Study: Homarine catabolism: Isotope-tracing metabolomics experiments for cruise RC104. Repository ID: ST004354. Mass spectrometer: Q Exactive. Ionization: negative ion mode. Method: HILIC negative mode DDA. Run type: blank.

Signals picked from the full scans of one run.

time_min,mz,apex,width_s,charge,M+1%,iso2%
12.37,211.279,3.9e4,11,-,-,-
12.37,166.951,1.1e4,15,-,-,-
12.37,269.901,1.1e4,15,-,-,-
12.37,266.920,1.1e4,15,-,-,-
12.37,174.087,1.0e4,16,-,-,-
12.39,141.000,7.2e4,27,-,-,-
12.39,107.036,4.3e4,10,-,-,-
12.39,262.901,1.4e4,36,-,-,-
12.39,154.086,1.2e4,88,-,-,-
12.40,235.121,2.1e4,113,-,-,-
12.40,61.025,1.7e4,43,-,-,-
12.40,102.987,1.6e4,24,-,-,-
12.40,61.003,1.6e4,8,-,-,-
12.40,92.974,1.5e4,38,-,-,-
12.40,61.004,1.2e4,11,-,-,-
12.42,159.029,2.3e4,10,-,-,-
12.45,161.045,1.8e4,53,-,-,-
12.45,250.922,1.5e4,61,-,-,-
12.45,131.081,1.1e4,16,-,-,-
12.46,80.010,3.2e4,68,-,-,-
12.49,145.051,7.0e4,6,-,-,-
12.49,131.035,4.4e4,6,-,-,-
12.49,118.040,3.7e4,8,-,-,-
12.49,171.067,3.3e4,6,-,-,-
12.49,212.124,1.5e4,9,-,-,-
12.49,251.422,1.4e4,20,-,-,-
12.49,92.928,1.3e4,6,-,-,-
12.51,220.944,1.8e4,49,-,-,-
12.51,340.916,1.7e4,94,-,-,-
12.51,221.154,1.7e4,73,-,-,-
12.51,149.046,1.5e4,22,-,-,-
12.51,206.162,1.4e4,61,-,-,-
12.53,80.973,1.6e4,32,-,-,-
12.55,61.036,2.9e4,12,-,-,-
12.57,211.279,4.0e4,11,-,-,-
12.57,248.973,1.2e4,23,-,-,-
12.59,141.000,6.3e4,22,-,-,-
12.63,94.963,4.4e4,12,-,-,-
12.63,145.051,3.6e4,10,-,-,-
12.63,348.912,1.0e4,23,-,-,-
12.65,212.025,1.7e4,41,-,-,-
12.65,290.922,1.5e4,14,-,-,-
12.65,211.786,1.2e4,22,-,-,-
12.65,157.011,1.1e4,14,-,-,-
12.69,245.913,2.6e4,14,-,-,-
12.69,166.951,1.3e4,25,-,-,-
12.69,239.139,1.1e4,9,-,-,-
12.69,304.886,1.0e4,11,-,-,-
12.71,132.029,2.0e4,16,-,-,-
12.71,296.897,1.3e4,28,-,-,-
12.73,251.920,1.5e4,22,-,-,-
12.73,87.019,1.4e4,16,-,-,-
12.73,212.238,1.3e4,13,-,-,-
12.75,212.018,3.7e4,22,-,-,-
12.75,214.933,3.6e4,41,-,-,-
12.75,288.958,1.9e4,30,-,-,-
12.75,230.954,1.3e4,17,-,-,-
12.75,275.891,1.2e4,20,-,-,-
12.75,116.034,1.2e4,23,-,-,-
12.75,203.928,1.1e4,15,-,-,-
12.77,96.976,5.4e4,17,-,-,-
12.77,212.132,3.5e4,21,-,-,-
12.77,129.018,1.6e4,34,-,-,-
12.77,232.964,1.4e4,11,-,-,-
12.77,316.893,1.2e4,11,-,-,-
12.80,242.921,1.5e4,17,-,-,-
12.80,284.267,1.4e4,47,-,-,-
12.80,112.998,1.2e4,11,-,-,-
12.80,273.925,1.1e4,10,-,-,-
12.82,61.115,7.6e4,9,-,-,-
12.82,61.016,7.2e4,5,-,-,-
12.82,145.051,4.5e4,11,-,-,-
12.82,211.279,4.2e4,15,-,-,-
12.82,264.910,2.4e4,42,-,-,-
12.82,131.035,2.0e4,11,-,-,-
12.82,211.066,1.7e4,6,-,-,-
12.82,100.003,1.3e4,10,-,-,-
12.82,158.955,1.2e4,75,-,-,-
12.82,93.008,1.1e4,11,-,-,-
12.85,75.007,5.9e4,83,-,-,-
12.85,61.018,4.4e4,6,-,-,-
12.85,125.899,1.5e4,36,-,-,-
12.85,150.937,1.1e4,17,-,-,-
12.87,207.952,3.8e4,110,-,-,-
12.87,228.069,1.7e4,85,-,-,-
12.87,134.985,1.4e4,89,-,-,-
12.89,147.029,6.8e4,30,-,-,-
12.89,199.956,1.5e4,37,-,-,-
12.89,97.972,1.1e4,20,-,-,-
12.92,61.115,7.6e4,11,-,-,-
12.92,96.959,1.6e4,49,-,-,-
12.92,157.011,1.5e4,19,-,-,-
12.93,254.912,2.0e4,29,-,-,-
12.96,174.940,4.6e4,177,-,-,-
12.96,157.000,1.2e4,31,-,-,-
12.96,318.886,1.1e4,11,-,-,-
12.98,267.902,2.2e4,22,-,-,-
12.98,106.942,1.9e4,26,-,-,-
12.98,192.975,1.1e4,31,-,-,-
12.98,61.008,1.0e4,14,-,-,-
12.98,279.889,1.0e4,26,-,-,-
13.00,190.918,3.4e4,136,-,-,-
13.00,212.017,3.3e4,20,-,-,-
13.00,262.901,1.9e4,55,-,-,-
13.00,138.913,1.3e4,20,-,-,-
13.02,322.918,1.5e4,26,-,-,-
13.02,262.911,1.3e4,14,-,-,-
13.02,212.876,1.1e4,10,-,-,-
13.04,107.043,3.4e4,11,-,-,-
13.04,61.036,3.0e4,46,-,-,-
13.04,146.096,1.9e4,41,-,-,-
13.04,145.013,1.6e4,16,-,-,-
13.04,220.916,1.5e4,30,-,-,-
13.04,242.423,1.2e4,16,-,-,-
13.06,134.959,3.5e4,25,-,-,-
13.06,171.138,2.0e4,60,-,-,-
13.06,114.985,1.5e4,97,-,-,-
13.06,195.029,1.3e4,16,-,-,-
13.08,264.943,2.5e4,42,-,-,-
13.08,253.902,2.0e4,10,-,-,-
13.08,242.921,1.2e4,12,-,-,-
13.08,273.925,1.2e4,26,-,-,-
13.08,248.973,1.1e4,10,-,-,-
13.10,212.131,3.5e4,33,-,-,-
13.10,212.025,2.1e4,11,-,-,-
13.10,96.910,1.9e4,13,-,-,-
13.10,340.916,1.3e4,55,-,-,-
13.10,265.411,1.1e4,34,-,-,-
13.12,133.031,2.7e4,180,-,-,-
13.12,258.910,1.5e4,31,-,-,-
13.12,274.922,1.4e4,37,-,-,-
13.12,306.900,1.2e4,12,-,-,-
13.14,96.976,5.5e4,31,-,-,-
13.14,211.911,3.9e4,10,-,-,-
13.14,129.054,1.4e4,89,-,-,-
13.14,295.887,1.3e4,12,-,-,-
13.14,314.880,1.2e4,19,-,-,-
13.16,302.921,1.5e4,7,-,-,-
13.16,146.035,1.5e4,33,-,-,-
13.16,275.891,1.2e4,11,-,-,-
13.18,212.017,3.3e4,34,-,-,-
13.18,157.997,1.6e4,88,-,-,-
13.21,61.115,7.9e4,18,-,-,-
13.21,211.278,4.3e4,21,-,-,-
13.21,175.024,3.0e4,17,-,-,-
13.21,61.003,1.4e4,42,-,-,-
13.21,117.091,1.3e4,69,-,-,-
13.23,122.034,4.1e4,7,-,-,-
13.23,215.993,2.1e4,71,-,-,-
13.23,61.004,1.3e4,43,-,-,-
13.23,255.413,1.3e4,11,-,-,-
13.23,211.066,1.2e4,26,-,-,-
13.23,100.003,1.1e4,24,-,-,-
13.23,116.034,1.0e4,9,-,-,-
13.25,290.922,1.4e4,83,-,-,-
13.27,66.008,2.0e4,10,-,-,-
13.27,271.900,1.7e4,45,-,-,-
13.27,199.937,1.6e4,12,-,-,-
13.29,274.909,3.0e4,7,-,-,-
13.29,206.162,1.7e4,33,-,-,-
13.31,123.668,1.2e4,40,-,-,-
13.31,338.895,1.1e4,16,-,-,-
13.33,125.899,1.6e4,42,-,-,-
13.33,161.008,1.3e4,12,-,-,-
13.35,121.028,3.8e4,77,-,-,-
13.35,141.965,2.5e4,189,-,-,-
13.37,133.051,4.1e4,15,-,-,-
13.37,125.034,3.5e4,13,-,-,-
13.37,175.062,3.3e4,22,-,-,-
13.37,94.028,1.7e4,60,-,-,-
13.37,211.786,1.4e4,50,-,-,-
13.37,138.030,1.3e4,54,-,-,-
13.39,115.002,2.8e4,15,-,-,-
13.39,263.911,2.5e4,31,-,-,-
13.39,129.091,2.3e4,25,-,-,-
13.39,96.910,1.7e4,26,-,-,-
13.39,96.983,1.6e4,11,-,-,-
13.39,179.941,1.6e4,23,-,-,-
13.39,215.082,1.5e4,75,-,-,-
13.42,61.115,7.2e4,10,-,-,-
13.42,61.036,3.5e4,32,-,-,-
13.42,112.984,1.5e4,31,-,-,-
13.44,181.013,1.7e4,26,-,-,-
13.44,242.921,1.3e4,9,-,-,-
13.44,199.956,1.1e4,7,-,-,-
13.44,166.951,1.1e4,18,-,-,-
13.46,134.035,7.2e4,8,-,-,-
13.46,163.061,7.1e4,6,-,-,-
13.46,131.035,6.9e4,6,-,-,-
13.46,133.051,6.7e4,8,-,-,-
13.46,122.035,6.6e4,6,-,-,-
13.46,162.066,4.9e4,7,-,-,-
13.46,256.946,4.8e4,188,-,-,-
13.46,157.051,4.7e4,8,-,-,-
13.46,159.066,4.1e4,21,-,-,-
13.46,111.055,3.4e4,5,-,-,-
13.46,108.019,3.0e4,5,-,-,-
13.46,149.046,3.0e4,5,-,-,-
13.46,189.077,2.9e4,8,-,-,-
13.46,137.034,2.5e4,14,-,-,-
